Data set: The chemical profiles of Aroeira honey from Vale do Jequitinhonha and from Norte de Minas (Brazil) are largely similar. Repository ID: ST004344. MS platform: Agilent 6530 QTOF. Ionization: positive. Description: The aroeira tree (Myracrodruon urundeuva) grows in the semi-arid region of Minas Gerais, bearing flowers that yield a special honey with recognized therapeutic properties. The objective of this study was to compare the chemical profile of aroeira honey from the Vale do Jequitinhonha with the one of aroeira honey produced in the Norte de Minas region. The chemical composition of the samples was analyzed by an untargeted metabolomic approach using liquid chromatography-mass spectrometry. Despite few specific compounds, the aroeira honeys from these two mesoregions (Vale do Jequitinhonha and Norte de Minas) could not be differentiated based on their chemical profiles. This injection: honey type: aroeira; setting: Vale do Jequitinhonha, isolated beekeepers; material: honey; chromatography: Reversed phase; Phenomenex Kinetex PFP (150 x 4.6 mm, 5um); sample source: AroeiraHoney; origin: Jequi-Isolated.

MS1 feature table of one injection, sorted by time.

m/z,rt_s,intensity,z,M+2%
252.830,70,1.9e3,-,-
149.906,71,1.4e3,-,-
273.183,71,1.7e3,-,-
118.086,72,2.5e3,-,-
250.087,73,2.1e3,-,-
179.072,73,1.6e3,-,-
419.316,73,2.3e3,-,-
111.045,73,1.9e3,-,-
105.035,73,1.2e3,-,-
161.060,74,2.9e3,-,-
371.316,74,1.7e3,-,-
127.039,75,2.9e3,-,-
110.071,75,2.0e3,-,-
121.100,75,1.2e3,-,-
203.053,76,3.4e3,-,-
115.039,76,1.2e3,-,-
116.930,76,1.4e3,-,-
149.062,78,1.5e3,-,-
381.145,80,3.3e3,-,-
156.926,80,1.4e3,-,-
441.801,80,1.2e3,-,-
129.055,81,1.8e3,-,-
152.981,81,1.3e3,-,-
109.943,83,1.9e3,-,-
122.964,83,1.7e3,-,-
125.927,83,1.5e3,-,-
124.040,83,1.2e3,-,-
122.097,83,3.4e3,-,-
353.301,83,1.4e3,-,-
104.009,83,1.3e3,-,-
107.085,83,1.2e3,-,-
213.187,83,1.2e3,-,-
121.029,84,4.6e3,-,-
279.159,84,2.6e3,-,-
297.241,84,1.5e3,-,-
127.073,84,1.2e3,-,-
113.060,84,1.3e3,-,-
392.288,85,1.8e3,-,-
273.183,85,1.7e3,1,-
135.081,85,1.2e3,-,-
924.013,86,1.2e3,-,-
371.313,87,1.3e3,-,-
126.967,89,1.3e3,-,-
167.034,93,2.2e3,-,-
109.029,94,4.0e3,-,-
234.151,95,1.2e3,-,-
109.943,96,2.8e3,-,-
232.133,96,2.4e3,-,-
121.029,97,4.0e3,-,-
122.096,97,3.9e3,-,-
122.968,97,2.2e3,-,-
255.268,97,1.3e3,-,-
151.030,97,1.2e3,-,-
302.145,97,4.8e3,-,-
232.135,97,2.1e3,-,-
125.927,97,1.8e3,-,-
133.063,97,1.4e3,-,-
109.101,97,1.3e3,-,-
315.155,98,1.6e3,-,-
329.173,98,1.3e3,-,-
163.038,98,1.2e3,-,-
127.040,99,1.6e3,-,-
371.316,100,1.6e3,-,-
297.240,100,1.1e3,-,-
122.965,101,1.5e3,-,-
134.941,101,1.3e3,-,-
447.349,101,1.1e3,-,-
118.919,101,4.5e3,-,-
129.056,101,1.4e3,-,-
149.058,102,2.1e3,-,-
241.944,102,2.1e3,-,-
179.071,102,1.3e3,-,-
104.009,104,1.6e3,-,-
193.930,105,1.2e3,-,-
122.967,107,1.7e3,-,-
149.061,107,1.6e3,-,-
240.942,108,2.8e3,-,-
152.980,110,1.4e3,-,-
122.054,110,1.4e3,-,-
232.133,110,2.3e3,-,-
141.002,111,1.2e3,-,-
138.964,113,3.2e3,-,-
234.148,114,1.2e3,-,-
133.063,115,1.2e3,-,-
125.928,116,1.3e3,-,-
122.097,116,3.2e3,-,-
122.966,116,2.2e3,-,-
109.943,116,1.8e3,-,-
134.893,116,1.5e3,-,-
315.153,116,1.3e3,-,-
140.956,117,2.2e3,-,-
127.073,117,1.2e3,-,-
273.183,118,1.2e3,-,-
113.962,118,1.6e3,-,-
105.033,119,1.1e3,-,-
331.321,120,1.2e3,-,-
113.965,120,2.0e3,-,-
116.931,120,1.3e3,-,-
244.942,121,1.6e3,-,-
240.942,122,2.2e3,-,-
142.906,122,1.4e3,-,-
242.944,124,4.5e3,-,-
161.979,124,2.9e3,-,-
143.969,124,2.1e3,-,-
155.019,124,1.5e3,-,-
146.960,125,3.5e3,-,-
156.959,125,1.4e3,-,-
178.882,125,1.3e3,-,-
206.883,125,1.3e3,-,-
140.917,125,1.1e3,-,-
101.977,125,5.0e3,-,-
214.915,125,4.7e3,-,-
166.959,125,4.3e3,1,-
112.972,125,4.2e3,-,-
173.935,125,3.8e3,-,-
188.913,125,3.8e3,-,-
234.935,125,3.2e3,-,-
190.910,125,2.3e3,-,-
393.297,125,2.1e3,-,-
249.047,125,2.1e3,-,-
128.025,125,2.0e3,-,-
129.020,125,1.8e3,-,-
110.975,125,1.6e3,-,-
174.967,125,1.6e3,-,-
167.894,125,1.5e3,-,-
154.968,125,1.5e3,-,-
231.035,125,1.4e3,-,-
122.951,125,1.2e3,-,-
181.902,126,3.4e3,-,-
143.055,126,3.2e3,1,24
180.900,126,3.2e3,-,-
100.955,126,2.6e3,-,-
179.903,126,2.5e3,-,-
168.895,126,2.5e3,-,-
213.960,126,2.2e3,-,-
175.932,126,1.9e3,-,-
176.929,126,1.5e3,-,-
223.989,126,1.5e3,-,-
166.896,126,1.4e3,-,-
162.906,126,1.4e3,-,-
441.296,126,1.2e3,-,-
172.873,126,3.4e3,-,-
129.003,126,1.9e3,-,-
112.956,126,1.5e3,-,-
102.973,126,1.5e3,-,-
265.024,126,1.2e3,-,-
164.902,126,1.2e3,-,-
174.871,126,1.2e3,-,-
192.934,127,1.5e3,-,-
154.907,127,1.3e3,-,-
122.096,128,2.9e3,-,-
109.944,128,2.9e3,-,-
179.070,128,1.4e3,-,-
104.009,128,1.7e3,-,-
138.964,129,3.1e3,-,-
141.959,129,1.5e3,-,-
381.145,130,2.5e3,1,-
244.940,130,1.7e3,-,-
127.038,130,1.3e3,-,-
297.240,130,1.2e3,-,-
129.054,130,1.2e3,-,-
371.313,130,1.2e3,-,-
198.932,130,1.1e3,-,-
152.903,131,1.9e3,-,-
118.086,131,1.9e3,-,-
106.972,131,1.1e3,-,-
140.957,131,2.8e3,-,-
232.134,131,2.6e3,1,-
141.003,131,1.2e3,-,-
274.140,132,2.0e3,-,-
293.180,133,1.5e3,-,-
130.008,133,2.3e3,-,-
196.875,133,1.4e3,-,-
258.900,134,2.1e3,-,-
320.868,134,2.0e3,-,-
124.923,135,4.2e3,-,-
336.844,135,4.1e3,-,-
276.872,135,3.0e3,-,-
190.912,135,3.0e3,-,-
266.842,135,2.7e3,-,-
358.834,135,2.3e3,-,-
426.823,135,2.1e3,-,-
116.891,135,1.6e3,-,-
494.810,135,1.3e3,-,-
516.733,135,1.2e3,-,-
280.819,135,4.9e3,-,-
282.816,135,2.8e3,-,-
432.766,135,1.5e3,-,-
961.967,135,1.3e3,-,-
542.730,135,1.3e3,-,-
518.726,135,1.2e3,-,-
212.851,136,3.1e3,-,-
457.274,137,2.1e3,-,-
400.165,137,1.2e3,-,-
409.270,137,2.9e3,-,-
202.069,137,2.8e3,-,-
369.277,137,1.4e3,-,-
106.066,138,4.9e3,-,-
246.096,138,3.9e3,-,-
175.119,138,2.5e3,-,-
